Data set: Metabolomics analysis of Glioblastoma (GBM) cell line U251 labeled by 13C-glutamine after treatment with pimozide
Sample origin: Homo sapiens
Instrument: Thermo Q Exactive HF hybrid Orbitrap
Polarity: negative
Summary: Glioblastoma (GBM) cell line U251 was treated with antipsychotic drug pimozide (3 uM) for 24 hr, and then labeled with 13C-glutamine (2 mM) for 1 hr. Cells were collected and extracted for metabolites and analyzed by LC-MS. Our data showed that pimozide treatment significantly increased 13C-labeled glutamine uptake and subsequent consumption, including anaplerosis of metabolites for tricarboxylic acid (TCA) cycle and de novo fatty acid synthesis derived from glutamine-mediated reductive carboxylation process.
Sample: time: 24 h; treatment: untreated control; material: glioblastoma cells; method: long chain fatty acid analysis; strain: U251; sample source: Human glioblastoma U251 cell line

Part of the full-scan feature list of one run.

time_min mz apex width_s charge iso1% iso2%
14.26 327.254 1.9e5 3 1 23 -
14.26 353.307 1.7e5 6 - - -
14.28 537.319 8.2e4 11 - - -
14.29 558.321 9.5e4 6 1 41 -
14.30 457.317 5.1e5 3 1 28 -
14.30 474.352 1.2e5 5 - - -
14.31 473.348 4.1e5 5 - - -
14.31 389.291 2.1e5 5 - - -
14.31 313.238 1.5e5 4 1 22 -
14.32 571.350 1.3e5 3 1 37 -
14.33 557.336 1.7e5 8 - - -
14.33 650.369 8.4e4 7 1 38 -
14.35 340.286 5.6e5 3 1 24 7
14.35 440.284 1.5e5 9 - - -
14.36 253.217 3.1e5 4 1 19 -
14.37 304.236 4.8e5 4 1 18 -
14.37 393.265 3.9e5 3 1 28 -
14.37 509.432 2.7e5 3 - - -
14.38 407.281 1.8e5 3 1 29 -
14.38 609.360 8.0e4 3 1 48 -
14.38 510.436 9.3e4 3 - - -
14.40 493.071 1.5e5 3 - - -
14.40 471.333 2.1e5 3 1 27 -
14.41 466.326 3.4e5 3 1 22 -
14.41 448.308 1.7e5 3 1 30 -
14.41 422.327 8.6e4 2 - - -
14.41 685.544 1.9e5 2 1 39 -
14.41 648.427 1.1e5 3 1 47 -
14.42 557.245 8.9e4 2 1 39 -
14.42 415.307 4.7e5 3 1 26 -
14.42 402.294 1.4e5 3 - - -
14.43 282.242 2.3e5 3 - - -
14.43 635.527 1.2e5 3 1 47 -
14.43 283.246 2.9e5 3 - - -
14.43 441.280 1.7e5 4 - - -
14.43 434.980 1.5e5 13 - - -
14.43 432.984 7.9e4 11 - - -
14.44 581.456 2.1e5 2 1 43 -
14.44 362.239 1.5e5 3 - - -
14.44 285.253 9.0e4 3 - - -
14.44 247.207 7.9e4 6 - - -
14.44 379.159 4.7e5 2 1 36 11
14.44 289.011 8.8e4 44 - - -
14.44 748.480 3.4e5 9 1 40 -
14.44 440.216 2.0e5 4 - - -
14.44 348.224 1.7e5 3 - - -
14.44 719.435 1.5e5 4 - - -
14.44 283.264 1.5e5 6 1 29 -
14.44 391.262 1.4e5 2 1 20 -
14.44 595.531 1.1e5 2 - - -
14.44 547.472 1.0e5 2 - - -
14.44 599.380 9.8e4 4 1 46 -
14.44 403.196 8.5e4 6 - - -
14.44 763.498 8.4e4 7 - - -
14.44 456.923 7.9e4 22 - - -
14.45 513.321 1.7e5 3 1 38 -
14.45 199.896 8.2e4 2 - - -
14.45 322.214 7.9e4 3 - - -
14.45 313.239 2.2e5 7 1 20 -
14.45 273.134 1.0e5 4 - - -
14.45 601.363 2.3e5 4 1 35 -
14.45 427.307 2.0e5 3 1 26 -
14.45 762.494 1.9e5 8 - - -
14.45 255.026 9.3e4 22 - - -
14.46 381.247 4.3e5 4 1 24 -
14.46 351.268 2.4e5 2 1 23 40
14.46 293.177 1.8e5 4 1 26 -
14.46 788.973 1.7e5 4 - - -
14.46 335.222 1.6e5 3 1 31 -
14.46 639.576 1.2e5 2 1 42 -
14.46 397.332 1.1e5 3 1 22 -
14.46 220.960 8.2e4 17 - - -
14.46 441.321 1.7e5 3 1 23 -
14.46 439.318 1.5e5 2 1 36 -
14.46 311.169 1.1e5 4 - - -
14.46 257.103 1.0e5 5 - - -
14.46 313.220 8.4e4 3 - - -
14.46 196.026 1.6e5 4 - - -
14.46 273.098 9.0e4 3 - - -
14.46 265.148 8.1e4 4 - - -
14.46 241.108 7.9e4 6 - - -
14.46 241.072 1.2e5 23 - - -
14.46 245.103 1.2e5 4 - - -
14.46 349.237 1.1e5 3 - - -
14.46 278.185 8.4e4 9 - - -
14.47 449.349 4.5e5 3 1 26 8
14.47 463.364 3.1e5 3 1 29 -
14.47 416.284 2.5e5 9 - - -
14.47 362.300 1.3e5 3 - - -
14.47 398.213 1.2e5 3 - - -
14.47 259.118 9.3e4 4 - - -
14.47 367.158 9.0e4 3 - - -
14.47 215.093 1.7e5 6 - - -
14.47 433.316 1.5e5 3 1 32 -
14.47 339.291 9.5e4 4 - - -
14.47 333.018 8.4e4 43 - - -
14.47 419.301 1.8e5 3 1 28 -
14.47 645.391 8.4e4 6 - - -
14.48 671.417 2.8e5 3 1 44 -
14.48 789.355 9.7e4 2 1 57 -
14.49 411.252 1.5e5 3 1 25 -
14.49 734.414 1.1e5 2 - - -
14.49 707.393 1.1e5 2 - - -
14.49 429.175 1.5e5 2 - - -
14.49 397.236 2.2e5 3 1 25 -
14.49 375.254 8.1e4 3 - - -
14.50 331.255 3.0e5 3 1 12 -
14.50 323.259 9.2e4 4 - - -
14.50 788.547 8.0e4 38 - - -
14.51 409.333 1.5e5 6 1 31 -
14.51 722.462 1.4e5 5 1 37 -
14.51 403.307 1.0e5 3 - - -
14.52 428.326 3.2e5 3 - - -
14.52 432.339 1.1e5 3 - - -
14.52 378.302 8.7e4 4 - - -
14.52 429.329 3.6e5 3 - - -
14.52 431.336 1.7e5 3 - - -
14.52 430.332 2.1e5 3 - - -
14.52 216.854 9.5e4 14 - - -
14.54 329.270 2.7e5 3 1 20 -
14.55 608.426 1.2e5 4 - - -
14.56 593.407 4.9e5 3 1 38 9
14.56 585.365 4.0e5 3 1 35 -
14.56 253.218 1.2e5 4 - - -
14.56 607.422 3.1e5 3 - - -
14.56 390.301 9.6e4 3 1 26 -
14.56 351.254 1.1e5 3 1 25 -
14.57 291.233 1.4e5 4 1 22 -
14.57 373.297 4.4e5 3 1 24 -
14.57 351.291 1.9e5 3 1 25 -
14.57 361.237 7.9e4 4 1 28 -
14.58 359.281 2.2e5 3 1 24 -
14.58 347.221 1.3e5 3 - - -
14.58 564.345 3.1e5 3 1 37 8
14.58 571.349 2.1e5 3 1 34 -
14.58 247.207 8.2e4 7 - - -
14.60 339.291 8.3e4 5 - - -
14.60 439.307 1.5e5 3 1 31 -
14.60 453.322 1.1e5 3 1 30 -
14.60 456.079 8.9e4 4 - - -
14.60 453.359 1.5e5 3 1 27 -
14.61 599.380 1.6e5 3 1 37 -
14.62 327.254 4.3e5 4 1 21 -
14.62 283.228 2.3e5 3 - - -
14.62 325.275 9.2e4 8 - - -
14.63 781.997 4.2e5 3 1 19 -
14.63 428.310 7.8e4 4 - - -
14.63 774.965 1.1e5 2 1 16 34
14.65 301.238 2.1e5 3 - - -
14.66 725.389 8.7e4 7 - - -
14.66 447.333 2.7e5 4 - - -
14.67 433.315 2.6e5 2 - - -
14.67 448.337 8.3e4 4 - - -
14.68 224.029 2.4e5 3 - - -
14.68 225.025 1.4e5 3 - - -
14.68 735.532 1.3e5 3 - - -
14.69 441.370 9.7e4 3 1 30 -
14.69 749.548 7.7e4 3 1 38 -
14.69 282.244 1.7e5 3 1 23 -
14.70 471.333 2.2e5 4 1 33 -
14.70 455.386 9.6e4 4 1 33 -
14.71 653.405 2.5e5 3 1 45 15
14.71 356.281 2.1e5 3 1 23 -
14.72 786.533 8.6e4 32 - - -
14.72 656.461 7.9e4 2 1 46 -
14.72 396.199 7.8e4 2 - - -
14.72 635.545 1.6e5 2 1 41 -
14.72 629.444 1.2e5 2 - - -
14.72 414.203 1.2e5 2 - - -
14.72 371.280 1.2e5 2 - - -
14.72 345.156 8.0e4 2 - - -
14.73 269.249 2.0e5 3 - - -
14.73 438.201 1.8e5 2 - - -
14.73 760.517 9.5e4 32 - - -
14.73 317.248 2.1e5 2 - - -
14.73 313.275 8.6e4 4 - - -
14.73 413.201 5.4e5 2 - - -
14.73 284.998 1.0e5 6 - - -
14.74 341.307 2.2e5 3 - - -
14.74 367.323 1.3e5 3 - - -
14.74 461.350 1.5e5 1 - - -
14.74 335.227 2.7e5 3 - - -
14.74 463.343 2.2e5 3 - - -
14.74 241.072 1.8e5 5 - - -
14.74 428.309 1.4e5 3 - - -
14.74 321.242 8.5e4 2 - - -
14.74 657.567 8.8e4 2 - - -
14.75 309.172 8.0e4 1 - - -
14.75 421.332 2.0e5 3 - - -
14.75 727.407 9.4e4 1 - - -
14.75 427.306 5.5e5 3 - - -
14.75 367.232 2.2e5 2 - - -
14.75 562.494 9.2e4 2 - - -
14.75 429.210 1.8e5 2 - - -
14.75 273.098 1.0e5 4 - - -
14.76 186.114 3.7e5 4 - - -
14.76 599.380 3.5e5 2 - - -
14.76 639.470 3.3e5 11 - - -
14.76 477.359 3.3e5 3 - - -
14.76 366.301 2.4e5 2 - - -
14.76 459.311 2.2e5 1 - - -
14.76 399.164 1.1e5 3 - - -
14.76 256.385 9.2e4 2 - - -
14.76 299.242 8.3e4 2 - - -
14.76 265.147 2.2e5 2 - - -
14.76 349.275 2.0e5 2 - - -
14.76 493.314 1.9e5 3 - - -
14.76 339.200 3.0e5 2 - - -
14.76 293.177 2.9e5 5 - - -
14.76 212.654 2.3e5 1 - - -
14.76 249.078 1.1e5 6 - - -
14.76 601.443 9.2e4 6 - - -
14.76 616.461 8.6e4 3 - - -
14.76 381.247 5.4e5 4 1 19 -
14.76 534.457 5.2e5 5 1 23 -
14.76 298.239 4.9e5 4 - - -
14.76 674.582 4.1e5 3 1 23 -
14.76 315.254 4.1e5 4 - - -
14.76 405.224 3.8e5 6 - - -
14.76 321.211 3.8e5 3 - - -
14.76 561.490 3.0e5 2 - - -
14.76 506.324 2.6e5 3 - - -
14.76 297.152 9.5e4 1 - - -
14.76 261.253 8.8e4 3 - - -
14.76 478.360 8.7e4 3 - - -
14.77 325.184 5.5e5 3 1 16 -
14.77 311.169 3.8e5 3 - - -
14.77 216.854 3.1e5 3 - - -
14.77 600.381 9.2e4 2 - - -
14.77 235.003 8.0e4 6 - - -
14.77 627.415 3.3e5 5 1 29 31
14.77 654.486 1.1e5 4 - - -
14.77 201.077 1.0e5 15 - - -
14.77 315.145 9.9e4 4 - - -
14.77 273.135 9.6e4 3 - - -
14.77 231.087 8.8e4 6 - - -
14.77 324.225 3.9e5 5 - - -
14.77 267.009 1.7e5 5 - - -
14.77 254.090 9.7e4 3 - - -
14.78 461.362 3.6e5 3 - - -
14.78 348.229 3.6e5 3 - - -
14.78 519.148 1.8e5 1 - - -
14.78 313.239 5.3e5 3 1 18 -
14.78 291.210 2.7e5 3 - - -
14.78 245.103 1.9e5 1 - - -
14.78 306.231 9.5e4 1 - - -
14.78 353.163 4.2e5 4 - - -
14.78 269.102 9.2e4 2 - - -
14.79 248.581 3.2e5 8 - - -
14.79 607.347 1.8e5 2 - - -
14.79 613.398 1.5e5 3 - - -
14.79 615.459 2.6e5 5 - - -
14.79 419.241 2.5e5 4 - - -
14.79 323.014 1.9e5 347 - - -
14.79 377.307 1.6e5 1 - - -
14.79 374.132 4.3e5 5 1 30 35
14.80 321.242 1.3e5 1 - - -
14.80 212.655 1.3e5 1 - - -
14.80 640.474 1.1e5 3 - - -
14.80 423.007 8.4e4 19 - - -
14.80 347.172 7.8e4 10 - - -
14.81 497.167 3.0e5 39 - - -
14.81 337.030 1.2e5 25 - - -
14.81 359.169 9.2e4 2 - - -
14.81 654.488 8.7e4 4 - - -
14.81 297.244 8.2e4 16 - - -
14.81 434.980 1.1e5 4 - - -
14.81 355.021 1.6e5 199 - - -
14.81 417.181 1.0e5 2 - - -
14.81 274.996 8.4e4 19 - - -
14.82 307.256 8.3e4 4 - - -
14.83 629.445 1.1e5 4 - - -
14.83 367.323 9.2e4 5 - - -
14.83 656.460 9.5e4 5 - - -
14.84 485.348 2.6e5 4 1 30 -
14.84 417.181 9.2e4 5 - - -
14.86 270.207 7.7e4 3 - - -
14.87 396.349 1.1e5 3 - - -
14.88 597.547 4.3e5 5 1 40 -
14.88 429.174 2.1e5 3 1 44 -
14.88 451.307 7.7e4 3 1 29 -
14.88 397.235 1.9e5 3 - - -
14.88 442.234 1.7e5 4 - - -
14.88 411.252 1.5e5 3 - - -
14.88 213.150 1.1e5 6 - - -
14.88 466.231 1.0e5 6 - - -
14.88 467.228 3.7e5 7 1 35 12
14.88 283.265 1.0e5 18 - - -
14.88 273.135 8.8e4 10 - - -
14.89 429.323 1.2e5 3 1 31 -
14.89 377.283 3.0e5 4 1 24 33
14.89 415.307 1.8e5 4 1 23 -
14.89 441.232 4.3e5 4 - - -
14.89 402.301 2.7e5 3 1 34 -
14.89 259.119 7.8e4 8 - - -
14.90 698.393 1.3e5 3 1 47 -
14.90 278.153 1.1e5 3 - - -
14.90 367.230 9.7e4 4 - - -
14.90 314.242 2.8e5 3 - - -
14.90 467.374 1.6e5 3 1 28 -
14.90 431.296 1.0e5 2 - - -
14.90 424.229 9.8e4 4 1 34 -
14.90 257.103 8.7e4 9 - - -
14.91 196.025 1.5e5 7 - - -
14.91 691.401 4.5e5 2 1 45 42
14.91 718.419 2.7e5 2 1 48 -
14.91 299.259 2.2e5 3 1 21 -
14.91 701.429 2.2e5 2 1 49 14
14.91 199.134 1.4e5 3 - - -
14.91 368.317 1.2e5 7 - - -
14.91 234.975 9.9e4 19 - - -
14.91 610.191 9.3e4 2 - - -
14.91 715.444 7.8e4 2 1 42 -
14.91 325.275 9.7e4 5 - - -
14.91 358.995 8.4e4 21 - - -
14.91 738.495 8.3e4 3 - - -
14.92 327.291 1.6e5 3 1 23 -
14.93 351.291 8.1e4 4 - - -
14.94 356.289 1.2e5 5 - - -
14.95 355.286 4.8e5 5 - - -
14.95 185.119 1.1e5 3 - - -
14.96 485.349 2.2e5 3 1 34 -
14.96 355.322 2.2e5 3 1 24 -
14.97 293.249 5.4e5 3 1 22 4
14.98 451.343 2.4e5 6 - - -
14.98 578.347 1.1e5 15 - - -
14.99 335.226 2.6e5 10 1 20 -
14.99 452.347 7.7e4 7 - - -
14.99 387.276 1.1e5 3 - - -
14.99 409.258 8.6e4 3 1 27 -
15.00 342.274 5.4e5 3 1 14 -
15.00 477.322 1.7e5 3 - - -
15.00 491.338 1.1e5 3 1 31 -
15.03 351.186 1.5e5 3 1 19 58
15.03 599.380 1.0e5 5 1 40 -
15.06 375.292 1.2e5 3 1 30 -
15.08 317.249 2.5e5 3 - - -
15.08 351.291 1.9e5 3 1 25 -
15.08 531.151 8.7e4 11 1 48 -
15.08 663.558 8.6e4 2 1 56 -
15.08 339.291 8.4e4 5 - - -
15.08 351.254 4.1e5 3 - - -
15.08 633.487 2.4e5 2 1 47 15
15.08 309.262 1.6e5 3 - - -
15.08 441.223 8.8e4 3 - - -
15.09 405.175 3.9e5 3 1 33 -
15.09 645.547 3.3e5 3 - - -
15.09 471.334 1.1e5 3 1 37 -
15.09 445.167 1.1e5 3 1 44 -
15.09 455.239 1.1e5 3 - - -
15.09 341.225 1.1e5 3 1 34 21
15.09 352.258 1.0e5 3 - - -
15.09 511.183 8.3e4 21 - - -
15.10 646.551 1.5e5 3 - - -
15.10 383.318 4.1e5 3 1 26 -
15.11 400.315 5.5e5 5 1 18 -
15.11 609.488 1.0e5 2 1 38 -
15.11 387.304 8.1e4 3 - - -
15.11 498.171 8.8e4 22 - - -
15.11 382.296 1.6e5 4 - - -
15.12 375.267 3.0e5 6 - - -
15.12 587.502 2.5e5 6 1 49 17
15.12 377.265 1.1e5 4 - - -
15.12 489.277 1.0e5 5 - - -
15.12 439.217 9.0e4 4 - - -
15.12 448.997 8.0e4 3 - - -
15.12 373.011 1.3e5 85 - - -
15.12 259.001 2.0e5 165 - - -
15.13 339.008 9.5e4 25 - - -
15.13 255.026 9.9e4 39 - - -
15.13 301.011 9.4e4 158 - - -
15.13 666.060 8.4e4 5 1 63 -
15.13 433.330 8.3e4 3 - - -
15.13 226.995 1.5e5 166 - - -
15.14 467.339 2.9e5 3 1 31 -
15.14 454.326 1.3e5 3 - - -
15.14 355.286 1.7e5 3 - - -
15.14 228.991 8.2e4 21 - - -
15.14 365.253 5.8e5 3 1 25 -
15.14 194.989 8.8e4 22 - - -
15.15 443.295 8.8e4 3 - - -
15.16 465.212 1.9e5 5 - - -
15.16 341.005 1.5e5 167 - - -
15.16 457.210 9.4e4 8 - - -
15.16 331.139 8.9e4 1 - - -
15.16 383.259 3.3e5 2 1 36 -
15.16 689.575 1.4e5 3 - - -
15.16 467.229 1.2e5 2 - - -
15.16 513.230 1.2e5 16 - - -
15.16 623.555 1.1e5 4 - - -
15.16 760.516 1.1e5 81 - - -
15.16 319.002 9.7e4 25 - - -
15.16 299.015 8.7e4 4 - - -
15.16 391.002 8.4e4 2 - - -
15.16 599.380 1.4e5 9 - - -
15.17 433.229 2.8e5 26 - - -
15.17 361.240 9.9e4 1 - - -
15.17 588.507 9.7e4 1 - - -
15.17 212.658 9.7e4 1 - - -
15.17 339.202 8.2e4 4 - - -
